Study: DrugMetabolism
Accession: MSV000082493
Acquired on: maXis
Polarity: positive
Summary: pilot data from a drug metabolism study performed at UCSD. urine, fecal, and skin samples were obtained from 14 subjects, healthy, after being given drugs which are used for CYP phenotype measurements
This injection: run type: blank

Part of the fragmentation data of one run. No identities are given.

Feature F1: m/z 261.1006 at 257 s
abundant [>50%]:
129.0281; 179.0105; 201.0472; 216.0292; 249.0669; 259.1664; 259.2841

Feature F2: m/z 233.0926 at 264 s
abundant [>50%]:
81.0655; 162.9359; 168.9373; 192.9778; 195.0443; 209.0668; 211.2014; 215.0007

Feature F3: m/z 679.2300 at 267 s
abundant [>50%]:
337.1068; 365.1352
less abundant [15-50%]:
338.1084; 366.1440
low abundance [<15%]:
227.0200; 335.1880; 338.1883; 365.1905; 367.1407; 447.1198; 504.5064; 637.9339; 653.5376; 676.9977

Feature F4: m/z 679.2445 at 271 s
abundant [>50%]:
365.1358
less abundant [15-50%]:
337.1049; 366.1389
low abundance [<15%]:
338.1140

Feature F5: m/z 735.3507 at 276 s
abundant [>50%]:
421.2334
less abundant [15-50%]:
337.0951; 422.2421
low abundance [<15%]:
113.0547; 166.0872; 243.0283; 253.1346; 288.0796; 323.1727; 338.1077; 353.0426; 365.1312; 375.1666; 400.1197; 404.9904; 412.0497; 422.9953; 425.2047; 436.0883; 478.9256; 541.9738; 556.0018; 574.3147; 585.0685; 592.9563; 602.0328; 602.1873; 615.0571; 619.9431; 622.0037; 641.9430; 644.0030; 667.2313; 680.3463; 685.1915; 731.0553

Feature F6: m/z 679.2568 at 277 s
abundant [>50%]:
365.1373
less abundant [15-50%]:
337.1031; 366.1384
low abundance [<15%]:
338.1091

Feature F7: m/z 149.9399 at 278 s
abundant [>50%]:
105.0290
less abundant [15-50%]:
92.9346; 108.9132; 109.0672; 131.9265; 149.9384

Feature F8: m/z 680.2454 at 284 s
abundant [>50%]:
365.1352
less abundant [15-50%]:
337.1056; 366.1425
low abundance [<15%]:
338.1074; 649.3553

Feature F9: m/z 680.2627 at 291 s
abundant [>50%]:
337.1050; 365.1354
less abundant [15-50%]:
366.1442
low abundance [<15%]:
338.1054

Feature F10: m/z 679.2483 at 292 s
abundant [>50%]:
365.1354
less abundant [15-50%]:
337.1059; 366.1347
low abundance [<15%]:
338.1080; 353.2945

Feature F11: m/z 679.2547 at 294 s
abundant [>50%]:
365.1359
less abundant [15-50%]:
337.1039; 366.1397
low abundance [<15%]:
338.1114; 339.1106

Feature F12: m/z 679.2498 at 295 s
abundant [>50%]:
365.1368
less abundant [15-50%]:
337.1050; 366.1427
low abundance [<15%]:
338.1098

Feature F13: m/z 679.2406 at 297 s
abundant [>50%]:
365.1362
less abundant [15-50%]:
337.1064; 366.1375
low abundance [<15%]:
338.1095

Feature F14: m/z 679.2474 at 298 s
abundant [>50%]:
365.1367
less abundant [15-50%]:
337.1028; 366.1403
low abundance [<15%]:
338.1114; 367.1390

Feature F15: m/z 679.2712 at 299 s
abundant [>50%]:
365.1367
less abundant [15-50%]:
337.1036; 366.1371
low abundance [<15%]:
338.1082; 365.0951; 677.4850

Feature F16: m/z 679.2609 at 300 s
abundant [>50%]:
337.1056; 365.1361
less abundant [15-50%]:
338.1085; 366.1385
low abundance [<15%]:
166.9769; 351.1730; 367.1410; 677.4567

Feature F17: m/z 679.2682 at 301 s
abundant [>50%]:
337.1056; 365.1343
less abundant [15-50%]:
366.1397
low abundance [<15%]:
338.1153; 339.1023; 367.1462

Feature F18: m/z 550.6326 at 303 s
abundant [>50%]:
550.6295
less abundant [15-50%]:
142.9357; 337.1022; 338.1118
low abundance [<15%]:
160.9549; 182.0802; 206.9287; 233.0723; 279.1538; 298.2795; 298.3456; 300.8870; 316.7560; 337.0697; 339.1033; 363.2065; 374.9622; 391.0853; 401.9554; 430.1017; 467.2257; 475.1534; 489.0036; 503.1008; 511.2854; 547.2926; 548.0414; 548.0854

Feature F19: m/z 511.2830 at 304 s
abundant [>50%]:
142.9370
less abundant [15-50%]:
160.9464
low abundance [<15%]:
115.9573; 143.9303; 149.0548; 160.9844; 253.1061; 256.1332; 263.1598; 267.0919; 307.0350; 337.1055; 343.1674; 399.2554; 408.7966; 411.1985; 441.0507; 463.3106; 485.0263; 492.4798; 508.5970; 509.2733

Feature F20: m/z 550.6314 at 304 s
abundant [>50%]:
550.6309
less abundant [15-50%]:
142.9346
low abundance [<15%]:
142.9751; 160.9235; 205.1021; 223.0949; 225.0913; 293.2421; 313.0858; 337.1065; 338.1137; 340.1759; 340.8564; 367.1935; 373.2277; 391.0820; 400.8353; 403.2358; 420.8038; 437.2484; 457.3647; 471.1010; 505.2808; 511.2794; 512.2868; 513.3109; 527.0427; 548.2764; 548.6125

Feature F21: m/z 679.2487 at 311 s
abundant [>50%]:
365.1369
less abundant [15-50%]:
337.1048; 366.1400
low abundance [<15%]:
338.1108

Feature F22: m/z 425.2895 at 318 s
abundant [>50%]:
425.2887
low abundance [<15%]:
148.0446; 151.9728; 153.0111; 162.9017; 171.0995; 180.9876; 193.9854; 198.9980; 217.1483; 237.0545; 250.9127; 252.9108; 265.2516; 274.9825; 306.8519; 307.1858; 326.2632; 330.0067; 354.2051; 359.1869; 365.1147; 365.1436; 368.0255; 381.0258; 381.2039; 382.3227; 414.9818; 423.1350; 423.2272; 423.2605

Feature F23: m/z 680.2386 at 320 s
abundant [>50%]:
365.1372
less abundant [15-50%]:
337.1063; 366.1406
low abundance [<15%]:
338.1060; 367.1395

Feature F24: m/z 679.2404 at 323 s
abundant [>50%]:
365.1351
less abundant [15-50%]:
337.1050; 366.1396
low abundance [<15%]:
338.1068

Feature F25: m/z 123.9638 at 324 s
abundant [>50%]:
124.0832
low abundance [<15%]:
123.0894; 123.9610

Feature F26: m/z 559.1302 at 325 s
abundant [>50%]:
559.1290
low abundance [<15%]:
178.1604; 186.1198; 203.8957; 223.0517; 223.0722; 226.0627; 227.0019; 227.0404; 234.0966; 240.1600; 251.9152; 283.2647; 311.1413; 313.1433; 319.2255; 337.1971; 365.1439; 372.1090; 373.0974; 374.7155; 376.1014; 403.1545; 471.2018; 493.3916; 494.9959; 499.4746; 518.2554; 534.0114; 541.1690; 556.9308; 557.4167

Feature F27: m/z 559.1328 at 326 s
abundant [>50%]:
559.1310
low abundance [<15%]:
82.9409; 137.1341; 173.0744; 223.0580; 224.9906; 225.0273; 225.0619; 226.0630; 226.1170; 242.9178; 268.9801; 269.0066; 273.9598; 281.0505; 285.0109; 287.0114; 299.0537; 337.1006; 341.9495; 355.0729; 357.0736; 372.1021; 373.1101; 374.0941; 375.0899; 389.0592; 396.7440; 398.9255; 417.0328; 435.7895; 448.9711; 450.3917; 498.2143; 524.0070; 557.3008

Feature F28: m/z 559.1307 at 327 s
abundant [>50%]:
559.1332
low abundance [<15%]:
123.0384; 156.0956; 163.0726; 216.9152; 243.1326; 249.1411; 255.0081; 285.0021; 287.0175; 290.0860; 294.1402; 300.0619; 337.1068; 338.1160; 356.0692; 357.0682; 358.0688; 392.9601; 501.2786; 519.5508; 551.3441; 555.2059; 556.2300; 557.3027

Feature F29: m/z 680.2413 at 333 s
abundant [>50%]:
365.1362
less abundant [15-50%]:
337.1041; 366.1385
low abundance [<15%]:
338.1079; 367.1452

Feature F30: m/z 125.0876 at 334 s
abundant [>50%]:
101.9423; 116.9206
